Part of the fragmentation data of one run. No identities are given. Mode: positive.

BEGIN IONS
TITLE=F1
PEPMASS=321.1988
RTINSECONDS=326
303.9893 21
303.1298 12
303.0013 73
301.1176 40
289.9877 15
288.9954 100
288.0630 12
283.1277 9
276.0546 11
275.0794 18
272.0612 11
270.9857 69
265.0615 9
259.0099 11
257.0931 15
251.0366 10
230.9742 12
229.1129 13
215.0965 11
206.9555 37
191.0195 11
150.9977 12
END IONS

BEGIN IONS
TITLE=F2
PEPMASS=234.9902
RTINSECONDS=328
217.1070 36
215.0865 24
207.0650 23
203.0491 39
201.9876 9
193.0092 33
191.1261 74
189.0585 91
185.0966 66
176.0548 13
175.0817 72
171.0842 9
162.0197 14
161.0636 19
159.0842 100
157.9575 11
157.0993 38
151.0393 16
147.1874 41
139.1173 19
133.1407 38
131.0585 20
END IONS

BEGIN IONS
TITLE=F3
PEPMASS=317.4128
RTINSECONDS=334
300.2365 6
299.1428 100
298.1652 12
281.1608 38
271.1050 7
263.1375 25
257.0483 6
253.1161 6
245.1003 7
239.1353 7
228.9936 7
227.1174 47
225.1401 6
211.1320 6
209.1101 49
207.0684 14
189.0535 6
171.0727 28
169.0714 6
155.0726 9
147.0840 14
111.1183 8
END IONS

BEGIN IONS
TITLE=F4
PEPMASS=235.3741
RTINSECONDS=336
217.1098 51
207.0886 36
203.0836 61
193.1112 15
191.0816 74
189.1218 92
187.0107 16
185.1658 42
179.0439 14
176.0822 62
175.0781 100
159.0815 76
157.0818 53
151.0555 26
148.0529 12
147.1381 16
144.0648 18
141.0692 13
135.0963 21
133.1106 12
131.1070 30
129.1601 13
END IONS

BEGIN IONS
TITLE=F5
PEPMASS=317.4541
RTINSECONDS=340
300.1438 14
299.1347 100
298.0245 8
289.0474 9
281.1676 38
272.1302 5
271.1902 5
263.1476 25
257.1790 7
253.1386 6
239.1851 4
227.1080 29
225.1034 7
223.1477 6
211.0581 9
209.0770 45
207.1269 6
183.1058 4
171.0576 13
155.0873 8
146.9958 11
111.1032 7
END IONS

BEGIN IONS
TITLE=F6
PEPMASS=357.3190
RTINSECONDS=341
340.0785 26
339.6799 10
339.1510 100
338.1730 78
337.1581 12
321.1541 15
320.0532 11
313.0217 19
312.1306 35
310.1462 10
303.0595 13
266.1788 10
265.1150 31
263.1763 22
258.1033 10
257.0566 26
254.9812 13
254.0625 18
229.1133 13
211.9594 16
196.1019 11
105.0755 13
END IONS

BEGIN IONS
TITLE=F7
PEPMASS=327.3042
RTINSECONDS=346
310.1120 17
309.1339 100
299.1750 16
291.0952 23
282.1540 9
281.1113 49
267.1334 13
263.1606 26
253.1015 14
249.1039 11
242.0760 6
241.1649 9
239.1354 6
231.1482 7
227.1026 5
225.1386 10
223.1428 9
213.0613 6
211.0990 5
209.0692 6
197.0947 6
157.1352 7
END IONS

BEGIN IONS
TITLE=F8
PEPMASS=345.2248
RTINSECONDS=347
328.1516 24
327.1369 100
326.0959 5
310.1449 12
309.1291 42
300.1681 8
299.1342 29
291.1316 7
285.1082 5
282.1713 3
281.1255 23
267.1186 3
265.1514 6
263.1611 5
259.1327 4
253.1600 9
241.1508 16
239.1156 4
227.1228 3
225.1029 5
223.1184 3
185.0525 4
END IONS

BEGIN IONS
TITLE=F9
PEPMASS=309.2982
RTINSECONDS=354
292.0831 17
291.0797 100
273.0821 10
167.0048 10
END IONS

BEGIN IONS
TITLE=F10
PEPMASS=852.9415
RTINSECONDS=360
708.3960 11
707.4059 46
706.4125 100
704.3898 2
560.3478 3
399.2711 10
398.3367 26
380.3001 3
END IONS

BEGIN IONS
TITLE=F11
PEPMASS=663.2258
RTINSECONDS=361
647.1501 25
646.1617 47
645.0891 48
644.3364 29
644.0269 44
643.1660 24
634.0788 28
633.0886 21
626.0699 24
608.3488 27
607.3474 100
605.0457 21
552.2162 33
551.2554 96
495.2615 40
487.9288 22
478.5443 20
469.9781 19
373.1526 29
355.0454 28
344.0477 20
343.0839 41
END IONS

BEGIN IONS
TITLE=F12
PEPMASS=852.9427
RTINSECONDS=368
851.4278 2
850.4897 12
835.0918 2
833.1763 3
832.1445 2
777.4338 2
708.3700 10
707.3951 43
706.4213 100
705.5306 3
704.3830 4
560.3697 3
530.2633 2
502.1535 3
501.2779 10
500.2782 35
499.2660 43
399.3373 5
398.3298 18
380.4015 2
373.1559 3
END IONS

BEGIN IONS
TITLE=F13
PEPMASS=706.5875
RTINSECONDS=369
689.2538 31
688.1974 22
687.0632 16
671.2726 20
653.2000 13
623.1000 11
610.1086 10
609.0831 11
561.3547 32
560.3345 100
415.0929 17
399.3054 20
398.3262 37
363.1283 11
356.0778 12
355.0624 81
345.1725 16
343.0100 18
327.1719 18
309.1465 15
300.0678 29
298.0201 9
END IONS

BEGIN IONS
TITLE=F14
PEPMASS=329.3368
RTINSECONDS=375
312.1621 15
311.1707 100
301.2069 3
294.1181 6
293.1455 31
284.1476 3
283.1531 29
275.1859 9
266.1186 4
265.1524 13
255.0917 10
251.1724 6
244.1427 3
243.1086 3
237.1500 3
227.0698 8
225.0843 4
219.1590 4
211.1125 3
209.1073 8
199.0991 4
161.1442 3
END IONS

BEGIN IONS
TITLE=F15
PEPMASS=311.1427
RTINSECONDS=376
294.1356 26
293.1353 100
283.2421 19
275.1162 27
269.1606 8
267.1720 11
265.1496 48
255.0852 13
251.1244 23
241.0922 12
237.1518 15
226.9665 9
226.1275 9
225.0995 23
223.1146 19
213.0598 12
211.1019 13
185.0756 10
183.0515 12
173.1087 12
171.1306 13
161.0739 12
END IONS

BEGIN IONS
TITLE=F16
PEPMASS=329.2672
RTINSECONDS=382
312.1971 10
311.1430 100
310.1440 15
309.1478 26
293.1419 22
291.2055 15
283.1516 22
282.0460 7
281.1759 7
275.1867 10
273.1461 6
269.1849 10
265.2060 9
255.0906 11
241.1530 6
227.0720 12
225.0827 12
217.1760 7
211.0643 6
209.0406 11
185.0984 9
145.1042 9
END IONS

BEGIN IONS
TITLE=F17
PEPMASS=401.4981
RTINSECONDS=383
383.1993 41
365.2048 100
355.1983 42
347.1979 73
337.1833 28
329.2032 26
321.1777 25
319.2462 42
295.1653 37
293.1942 33
289.1699 23
279.1995 35
267.1424 28
251.1334 31
237.1483 26
223.0804 29
187.1607 29
173.1352 35
171.1088 27
161.1299 29
159.1406 25
157.0969 29
END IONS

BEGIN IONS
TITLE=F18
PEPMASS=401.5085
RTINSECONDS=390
384.1394 30
383.1438 70
366.1377 33
365.1989 100
355.2610 40
347.1826 59
341.1148 51
329.1859 27
319.1877 35
305.1458 29
295.1928 36
293.0966 37
289.1175 30
279.2207 38
277.1830 26
265.1188 27
263.1754 42
225.1275 41
211.1623 32
185.1522 29
159.0848 40
147.1075 26
END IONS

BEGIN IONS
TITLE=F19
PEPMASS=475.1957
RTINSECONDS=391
458.2365 33
457.2425 99
456.2463 40
455.2439 100
440.2272 13
439.2384 30
438.2689 19
437.1907 54
421.1956 14
419.2032 27
401.2423 12
365.2121 10
341.1302 11
323.2558 10
311.1538 13
310.1200 11
309.1943 10
295.2032 12
285.1767 22
283.1178 12
267.2001 15
265.0645 11
END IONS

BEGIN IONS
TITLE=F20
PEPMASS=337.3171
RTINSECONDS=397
320.0750 14
319.0583 100
305.0175 5
292.0167 3
291.0555 11
278.0627 3
276.9827 17
244.0363 2
231.0781 3
223.0641 20
222.0438 98
221.0390 8
216.9797 10
208.0761 9
207.0684 41
203.0641 7
202.1307 2
192.0609 6
190.0337 9
174.0547 3
133.0461 5
132.0440 13
END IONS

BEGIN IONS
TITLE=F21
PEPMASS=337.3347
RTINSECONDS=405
320.0884 15
319.1293 100
317.9940 3
305.1097 10
293.1348 7
291.1321 14
276.9694 17
276.1768 5
269.0159 12
265.1392 3
235.0451 3
228.9295 4
225.1552 4
222.0392 64
221.0832 8
216.9858 8
207.0449 25
202.9962 10
192.0828 3
191.0727 3
190.0432 4
132.9953 5
END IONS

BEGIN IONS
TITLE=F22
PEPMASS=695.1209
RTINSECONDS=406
678.2579 33
677.9816 43
677.2059 65
676.1721 100
675.1113 77
668.2449 30
667.2760 22
660.1196 21
658.1098 34
657.0872 30
649.1442 21
647.1252 25
637.1918 20
632.1580 25
631.0247 37
613.2268 21
371.0684 23
363.9223 31
359.0723 65
357.2089 22
300.0048 32
282.0145 25
END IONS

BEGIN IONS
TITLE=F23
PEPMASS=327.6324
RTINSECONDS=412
311.1272 38
310.1519 18
309.1467 100
292.1806 8
291.1246 18
283.1085 8
282.1155 8
281.1459 39
271.0143 10
267.1377 27
263.1323 30
255.1644 11
253.1251 8
249.0709 11
239.0903 15
229.0388 8
225.1365 8
223.0781 9
209.1160 8
197.1377 7
189.1621 11
159.1036 7
END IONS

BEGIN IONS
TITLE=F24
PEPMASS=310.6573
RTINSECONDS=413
293.1121 55
292.0844 17
291.1226 77
281.2255 19
275.1305 17
267.1175 26
265.1020 100
263.1433 56
255.0848 34
251.2381 15
249.0763 21
239.1684 15
227.0716 21
225.1452 15
223.2131 16
221.1211 17
211.0402 18
210.0242 15
209.0946 43
195.0842 18
156.1354 23
155.1669 85
END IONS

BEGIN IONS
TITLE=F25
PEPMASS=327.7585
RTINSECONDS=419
311.1503 76
310.1716 24
309.1267 100
299.1575 12
293.1361 12
291.1337 16
283.1675 15
282.1496 8
281.1381 29
267.1870 16
265.1824 37
263.0916 15
257.0822 10
255.1349 16
241.1228 9
227.1032 12
225.1419 15
215.0818 10
211.1251 9
209.1780 11
156.1303 14
147.0657 8
END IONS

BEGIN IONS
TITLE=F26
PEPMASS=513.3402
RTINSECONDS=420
495.2254 4
477.1676 2
455.2299 4
443.1736 9
389.0898 3
388.1374 17
387.1733 100
329.1125 3
318.0858 2
317.0839 19
END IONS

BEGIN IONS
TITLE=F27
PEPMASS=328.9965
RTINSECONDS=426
312.1718 19
311.1398 100
294.1443 6
293.1541 23
284.1504 3
283.1771 15
275.1873 3
269.1658 5
267.1704 5
266.1563 5
265.1883 20
255.1264 10
251.1799 4
243.1345 8
229.1013 6
226.1400 3
225.1600 24
223.1438 3
215.1819 3
213.1365 4
211.1181 5
159.1359 2
END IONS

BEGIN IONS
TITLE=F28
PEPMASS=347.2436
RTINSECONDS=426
330.1695 15
329.1506 100
328.1035 5
327.1012 5
312.1440 13
311.1691 66
294.1525 5
293.1045 16
275.2831 5
265.1101 12
262.0959 6
257.2035 5
255.0587 5
251.1708 9
247.0394 5
245.1037 9
239.1423 4
226.0988 6
225.1036 16
223.0997 5
209.1303 9
161.0915 6
END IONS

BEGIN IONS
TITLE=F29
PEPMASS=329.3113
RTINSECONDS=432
312.1586 26
311.1652 100
299.1445 11
294.1660 5
293.1689 24
283.1749 15
275.1837 4
269.1339 9
266.1670 7
265.1608 24
255.1286 8
251.1839 7
243.1825 9
229.0790 6
227.1416 5
226.2270 6
225.1245 24
223.1371 6
213.1406 4
211.0789 6
209.1145 7
197.1694 5
END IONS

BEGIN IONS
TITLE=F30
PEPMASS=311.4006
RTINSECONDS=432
294.0853 12
293.1058 63
275.1313 23
269.1191 21
266.1757 21
265.1445 100
255.0956 22
251.1617 45
237.1239 20
229.1142 13
226.1440 42
225.1352 62
223.1510 30
211.1548 20
210.1461 15
209.1096 34
197.1249 18
183.1004 14
171.1475 17
169.1259 19
159.1228 12
157.1266 17
END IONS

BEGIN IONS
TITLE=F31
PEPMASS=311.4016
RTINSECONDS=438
294.1492 14
293.1196 72
283.1776 15
275.1282 28
269.0822 14
266.1187 16
265.1553 100
255.1015 30
251.1444 38
237.0930 12
227.1311 15
226.1488 21
225.1616 48
223.1439 27
213.1351 14
211.1502 21
209.1259 34
201.0972 13
197.1174 13
195.1010 11
183.1354 16
171.1209 11
END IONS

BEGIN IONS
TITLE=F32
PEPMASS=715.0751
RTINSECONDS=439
698.2557 2
697.2285 3
696.2398 3
695.2264 5
694.2392 2
652.0861 6
651.0897 24
649.1280 2
432.9973 2
370.1658 4
369.1962 100
368.1679 5
367.1631 23
END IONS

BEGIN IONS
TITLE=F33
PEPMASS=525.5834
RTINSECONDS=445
509.1580 66
508.1977 52
507.1705 100
506.1653 44
498.1978 18
497.1684 59
495.1172 44
491.2171 39
490.1280 26
489.1987 50
488.1817 19
483.0871 22
482.0211 19
481.0872 19
478.0820 25
439.2278 24
426.8898 20
426.1388 68
346.1235 56
338.1228 26
311.0900 25
265.1505 18
END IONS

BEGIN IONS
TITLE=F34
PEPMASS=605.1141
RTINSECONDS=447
589.0674 65
588.0865 22
587.0645 100
586.0959 18
569.1229 24
560.1057 24
559.0757 73
545.0564 10
542.0363 20
541.0300 60
492.2220 87
491.7794 16
490.0412 10
481.0725 12
455.0651 17
439.1205 11
391.1111 18
382.9794 13
380.1624 10
379.1718 32
315.9601 10
308.1340 14
END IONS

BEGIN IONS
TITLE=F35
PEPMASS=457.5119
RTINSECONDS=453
441.2119 12
440.2371 38
439.2069 100
422.2333 8
421.2683 21
403.2339 6
401.2145 7
309.2054 6
307.2381 8
297.1956 8
295.2080 22
293.1371 13
277.0567 6
270.1737 7
269.1516 34
267.1248 28
265.1138 7
251.1134 7
225.1156 7
213.0982 6
211.1361 6
171.1151 11
END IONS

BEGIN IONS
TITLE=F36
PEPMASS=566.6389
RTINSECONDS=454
550.1024 27
549.0976 100
548.0886 8
547.1759 19
532.0751 21
531.0797 54
530.1360 2
529.1292 7
521.1617 3
514.0781 2
513.0823 5
503.1273 3
370.1958 2
369.1726 12
351.1640 2
200.9529 2
END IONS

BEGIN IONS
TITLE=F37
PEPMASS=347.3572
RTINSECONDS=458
330.1595 11
329.1570 56
312.1965 10
311.1232 53
294.1534 4
293.1446 12
283.2093 9
275.1080 13
269.1241 12
265.1540 6
258.0602 16
257.1400 100
251.1320 5
239.0876 11
231.1511 12
229.0966 7
227.1464 3
213.1100 4
211.1161 5
201.0815 4
197.1547 4
187.1467 3
END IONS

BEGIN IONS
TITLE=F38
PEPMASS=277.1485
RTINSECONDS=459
260.1437 18
259.1595 100
257.0922 30
241.1728 55
231.1029 22
221.1246 28
217.1939 25
209.1766 16
195.0842 17
179.0273 16
175.1305 22
171.1256 16
163.1998 44
161.0951 28
159.0506 18
149.1090 44
147.0792 42
145.0848 27
135.1156 22
131.0825 20
121.1424 57
107.1040 18
END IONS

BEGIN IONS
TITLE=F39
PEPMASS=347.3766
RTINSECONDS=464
330.1535 16
329.1635 73
312.1991 18
311.1691 100
293.1833 13
284.2346 2
283.2158 7
275.1418 7
269.1947 6
265.1805 7
258.1721 8
257.1487 42
251.1894 5
243.1709 3
239.1922 5
231.1702 5
229.1134 5
225.1416 3
211.1531 5
201.1109 2
197.1382 2
173.1722 3
END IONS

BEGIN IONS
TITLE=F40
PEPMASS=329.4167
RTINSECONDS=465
312.1464 22
311.1704 100
293.1500 16
284.1494 2
283.1570 14
275.1233 4
269.1474 4
266.1592 4
265.1484 19
257.0513 3
255.1150 4
251.1069 4
241.1256 3
237.1223 2
227.2179 3
225.1280 5
213.1405 4
211.1807 3
209.0956 5
195.1596 2
183.1250 4
171.1107 2
END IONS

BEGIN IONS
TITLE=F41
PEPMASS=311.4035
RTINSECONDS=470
294.1608 28
293.1376 100
283.1690 32
275.1448 32
269.1129 32
265.1499 98
255.1069 30
251.1272 60
241.1173 31
239.1412 29
237.0856 22
229.1321 16
226.0791 21
225.1212 50
223.1340 55
211.1651 37
209.1087 55
199.0718 15
195.0947 23
185.0678 18
183.1093 45
171.1211 20
END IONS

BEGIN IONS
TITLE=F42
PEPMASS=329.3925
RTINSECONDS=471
312.1988 16
311.1224 100
309.1241 6
293.1364 23
284.1840 4
283.1629 14
269.1396 6
266.1624 4
265.1632 21
257.1450 9
255.1162 4
251.1348 4
243.1358 6
239.0594 5
227.1601 4
225.1430 11
223.1031 4
209.1173 4
201.0912 4
199.1386 4
185.1340 4
183.0952 4
END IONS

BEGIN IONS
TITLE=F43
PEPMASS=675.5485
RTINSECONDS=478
658.0669 11
657.2601 58
656.9189 23
640.3600 10
639.3110 27
329.1755 76
312.1663 17
311.1562 100
301.1441 15
293.2101 19
283.0993 19
266.0941 12
265.1322 38
255.1727 11
251.0063 12
237.2429 12
227.1364 10
225.1176 9
221.1033 9
213.0957 10
209.1114 20
203.1388 11
END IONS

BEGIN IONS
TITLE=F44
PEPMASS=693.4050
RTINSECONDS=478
676.1827 58
675.8516 24
675.6447 8
675.2677 60
674.9486 100
674.3245 21
673.8174 16
658.0975 8
657.4826 14
657.1771 31
656.8931 16
656.5264 10
347.1509 11
330.1261 12
329.1613 69
328.9302 23
312.0977 8
311.1589 66
293.0597 31
283.8835 8
283.1429 14
265.3076 8
END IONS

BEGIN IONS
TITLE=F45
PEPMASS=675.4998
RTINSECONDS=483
658.1921 28
657.2446 53
656.7295 10
640.2408 16
639.2881 28
330.1790 20
329.1965 69
312.1439 29
311.1550 100
293.1524 23
283.2145 32
269.1042 9
266.1482 8
265.2351 27
255.1790 9
251.1878 10
237.0853 9
227.1112 13
225.0851 14
223.1208 11
209.0981 21
195.1258 12
END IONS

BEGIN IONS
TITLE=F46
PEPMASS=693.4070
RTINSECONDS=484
676.3051 11
676.0925 62
675.7571 34
675.4089 20
675.1468 86
674.4489 12
674.1367 17
658.2928 15
657.2294 54
656.5214 9
639.2947 11
639.1440 15
347.1602 19
330.1572 16
329.2000 100
312.1616 20
311.1505 86
293.1845 21
283.1777 19
265.1751 12
225.0822 7
209.1627 7
END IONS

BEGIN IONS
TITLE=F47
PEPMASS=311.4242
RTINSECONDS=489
294.1321 18
293.1535 96
283.1804 39
275.1430 23
266.1765 19
265.1482 100
255.1152 18
251.1419 32
249.0714 14
227.1312 26
226.1095 25
225.1096 50
223.1354 27
209.1434 46
201.1151 19
199.0974 14
187.0853 15
185.0792 17
183.1057 21
171.1396 28
159.1120 18
137.1550 21
END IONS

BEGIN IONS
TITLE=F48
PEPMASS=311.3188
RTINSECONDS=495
294.1290 13
293.1413 100
283.1737 22
275.1407 24
269.1452 8
266.1656 7
265.1639 52
255.1392 15
251.1464 20
237.0990 15
227.1433 14
226.1113 14
225.1614 24
223.1299 20
211.1336 9
209.1041 17
201.1022 7
187.0900 8
185.1385 8
183.1402 13
171.1373 8
159.0829 8
END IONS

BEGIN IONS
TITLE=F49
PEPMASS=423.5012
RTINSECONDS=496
406.3033 7
405.2659 16
404.1553 13
388.1507 10
377.3341 7
369.0542 44
365.1172 9
355.1219 18
354.1469 7
352.2398 7
352.0892 24
351.0581 100
333.1469 9
329.3030 14
324.3909 28
316.1154 8
296.0931 13
295.1185 98
277.1980 14
277.0139 25
261.1780 16
223.0869 45
END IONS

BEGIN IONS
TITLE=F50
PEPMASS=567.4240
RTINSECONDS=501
551.0830 5
550.0549 32
549.0884 100
533.1486 5
532.0895 24
531.1093 64
514.0922 3
513.1041 7
END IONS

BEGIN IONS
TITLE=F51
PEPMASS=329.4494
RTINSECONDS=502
312.1595 23
311.1634 100
294.2070 5
293.1571 23
284.1575 5
283.1704 16
276.1413 3
275.1817 6
266.1532 4
265.1522 12
255.1004 6
251.1564 7
243.1503 7
227.0735 4
226.1475 5
225.1757 18
223.1505 5
209.1124 5
195.0551 3
183.1449 4
171.1026 4
159.1331 4
END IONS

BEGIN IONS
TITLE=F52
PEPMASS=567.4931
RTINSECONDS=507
551.0625 6
550.0521 26
549.0757 92
533.1045 8
532.0826 32
531.1102 100
514.1036 4
513.0911 7
377.2779 6
END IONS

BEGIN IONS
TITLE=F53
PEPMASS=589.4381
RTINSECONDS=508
573.1205 14
572.1467 22
571.0503 100
570.2757 8
561.8360 7
561.1329 7
555.1772 8
554.2745 15
553.9825 8
542.9403 11
525.0747 7
466.0519 15
465.0321 71
449.9638 9
449.0968 30
444.0221 7
439.1308 27
432.0843 8
423.1038 22
393.1421 7
384.9944 7
355.9630 7
END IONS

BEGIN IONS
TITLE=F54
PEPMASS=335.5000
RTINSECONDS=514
319.1490 3
318.1709 11
317.1808 63
305.1404 2
277.2145 8
259.2212 3
208.0751 8
207.0685 100
145.0200 2
END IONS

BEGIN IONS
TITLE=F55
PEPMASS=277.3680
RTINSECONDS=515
260.2047 9
259.1813 100
241.1797 49
239.2140 9
231.1467 18
221.1004 14
217.1608 22
207.1387 31
193.1190 11
189.1046 12
185.1176 17
179.0713 15
175.1271 18
171.1221 14
163.1233 28
161.1155 29
159.1685 11
149.1014 11
147.1054 14
145.0874 15
135.0820 10
133.1429 12
END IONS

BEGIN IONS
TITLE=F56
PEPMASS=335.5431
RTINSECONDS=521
318.2129 29
317.1432 100
316.1966 8
308.0532 3
307.2408 3
305.0530 3
289.0843 5
279.2720 3
277.2425 9
259.2097 6
247.2421 6
239.0843 3
223.2401 3
212.1316 6
208.0587 6
207.0992 81
205.1390 4
177.0909 6
174.9909 5
159.1154 4
154.1469 3
148.9592 4
END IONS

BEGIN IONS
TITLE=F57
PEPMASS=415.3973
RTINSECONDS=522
398.2172 2
397.1588 18
295.0506 31
294.2135 3
279.0439 7
277.0546 14
259.1004 4
251.0735 2
247.0177 7
186.7785 2
157.0733 2
151.1150 5
145.0443 5
133.0466 12
127.0368 7
120.0896 9
119.0865 100
END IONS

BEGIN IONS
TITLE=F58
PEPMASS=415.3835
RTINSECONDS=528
398.0085 4
397.2254 9
397.0691 12
396.2720 5
381.1137 7
371.1469 5
326.3029 4
315.1778 3
312.1474 7
296.9602 6
295.0216 23
278.9618 5
278.0843 3
276.9543 6
251.0937 4
246.7733 5
216.9908 12
152.1468 3
133.0456 14
120.1380 10
119.1467 100
117.0483 6
END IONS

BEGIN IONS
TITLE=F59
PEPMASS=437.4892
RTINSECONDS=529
421.3405 66
421.0701 23
419.1922 46
418.8344 30
418.1588 32
408.1797 30
403.0858 43
401.0991 20
393.8654 20
386.1400 17
383.3174 41
375.2278 34
372.9934 27
348.3358 19
323.0532 28
321.2235 21
304.0457 15
303.0702 100
284.1672 35
267.1144 36
265.1033 20
172.9852 32
END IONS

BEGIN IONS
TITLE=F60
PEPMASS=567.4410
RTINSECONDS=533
551.0790 7
550.0627 34
549.0775 100
533.0898 7
532.0555 30
531.0796 94
514.0936 2
513.1530 4
257.0052 2
END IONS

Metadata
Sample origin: Fungi
Mass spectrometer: amaZon X
Preparation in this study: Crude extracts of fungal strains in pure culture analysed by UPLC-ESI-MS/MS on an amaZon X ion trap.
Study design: Crude extracts of many fungal strains isolated from plant root endosphere were profiled by UPLC-ESI-MS/MS for chemotaxonomy. Each run is a different strain in pure culture.
This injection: material: crude extract of pure fungal culture; method: UPLC-ESI-MS/MS, amaZon X; setting: root endosphere isolate
Dataset: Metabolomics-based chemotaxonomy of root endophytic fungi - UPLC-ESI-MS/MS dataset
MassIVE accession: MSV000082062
